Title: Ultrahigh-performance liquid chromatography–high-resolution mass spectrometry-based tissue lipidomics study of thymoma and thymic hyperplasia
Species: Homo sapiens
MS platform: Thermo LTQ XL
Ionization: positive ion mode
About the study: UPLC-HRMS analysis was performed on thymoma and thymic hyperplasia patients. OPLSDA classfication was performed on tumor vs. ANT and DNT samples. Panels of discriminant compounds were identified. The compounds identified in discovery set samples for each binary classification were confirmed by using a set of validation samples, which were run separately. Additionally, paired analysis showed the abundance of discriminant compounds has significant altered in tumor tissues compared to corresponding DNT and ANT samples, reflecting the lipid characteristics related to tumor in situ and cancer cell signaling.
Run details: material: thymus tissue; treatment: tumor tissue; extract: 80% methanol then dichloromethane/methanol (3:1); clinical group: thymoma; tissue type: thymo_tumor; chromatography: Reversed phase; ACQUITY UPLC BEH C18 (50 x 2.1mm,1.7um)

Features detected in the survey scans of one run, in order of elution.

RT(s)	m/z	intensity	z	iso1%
307	336.326	1.5e4	-	-
307	830.606	1.4e4	1	64
307	1177.677	1.1e4	1	82
308	694.522	1.9e4	-	-
308	356.352	1.5e4	-	-
308	730.508	1.5e4	1	59
308	134.987	1.3e4	-	-
309	355.368	3.3e4	1	23
309	1175.703	1.8e4	1	70
309	434.323	1.7e4	-	-
309	151.035	1.7e4	-	-
309	274.018	1.2e4	-	-
310	806.529	3.4e4	-	-
310	428.388	2.6e4	-	-
310	148.060	2.6e4	-	-
310	283.019	1.4e4	-	-
310	265.008	1.4e4	-	-
310	795.514	1.1e4	-	-
311	105.042	9.8e4	-	-
311	814.557	7.8e4	1	49
311	792.553	4.2e4	1	58
311	1169.713	2.9e4	1	71
311	142.026	2.2e4	-	-
311	386.377	2.2e4	1	34
311	259.966	1.9e4	-	-
311	134.045	1.8e4	-	-
311	834.526	1.8e4	1	76
311	712.491	1.7e4	-	-
311	102.033	1.5e4	-	-
311	796.517	1.3e4	-	-
312	250.956	6.4e4	-	-
312	706.528	3.2e4	-	-
312	677.559	2.4e4	1	56
312	830.546	2.1e4	-	-
312	251.144	1.7e4	-	-
312	231.971	1.5e4	-	-
312	267.983	1.4e4	-	-
312	431.351	1.2e4	-	-
312	223.149	1.2e4	-	-
312	416.365	1.1e4	-	-
313	422.762	4.4e4	2	35
313	806.492	2.5e4	-	-
313	200.000	2.1e4	-	-
313	756.516	1.7e4	-	-
313	489.751	1.6e4	2	39
313	720.539	1.4e4	-	-
313	505.758	1.3e4	-	-
313	414.773	1.3e4	-	-
314	422.303	1.0e5	1	20
314	806.506	6.3e4	1	42
314	806.675	4.4e4	1	58
314	861.546	4.1e4	2	91
314	806.481	3.7e4	1	47
314	875.543	3.7e4	2	91
314	806.425	3.4e4	1	46
314	962.530	2.5e4	1	63
314	806.335	1.9e4	3	208
314	807.722	1.4e4	-	-
314	966.431	1.3e4	-	-
314	836.538	1.2e4	-	-
315	844.523	4.4e4	1	53
315	201.645	4.1e4	2	17
315	990.524	3.4e4	1	59
315	360.324	3.0e4	-	-
315	778.538	3.0e4	1	56
315	802.537	1.9e4	1	61
315	922.538	1.7e4	1	58
315	807.729	1.5e4	-	-
315	752.521	1.4e4	-	-
315	273.494	1.4e4	-	-
315	799.997	1.3e4	-	-
315	806.273	1.2e4	2	132
315	848.539	1.2e4	-	-
316	198.120	3.5e4	-	-
316	805.568	2.3e4	-	-
316	201.896	2.0e4	-	-
316	429.527	1.6e4	-	-
316	806.324	1.5e4	2	94
316	201.770	1.4e4	-	-
316	806.358	1.4e4	3	188
316	806.265	1.2e4	2	127
316	806.943	1.1e4	2	123
316	807.600	1.1e5	1	30
316	807.649	2.4e4	-	-
316	200.004	2.2e4	-	-
316	808.537	2.1e4	-	-
316	806.281	2.0e4	2	111
316	807.709	1.6e4	-	-
316	807.489	1.4e4	-	-
316	806.369	1.4e4	3	173
316	806.875	1.4e4	1	44
317	806.646	5.8e4	1	55
317	738.507	3.3e4	-	-
317	806.393	2.0e4	3	98
317	807.416	1.5e4	-	-
317	806.240	1.4e4	2	123
317	806.900	1.3e4	3	75
318	806.471	2.7e4	-	-
318	714.543	1.1e4	-	-
319	783.563	6.2e4	-	-
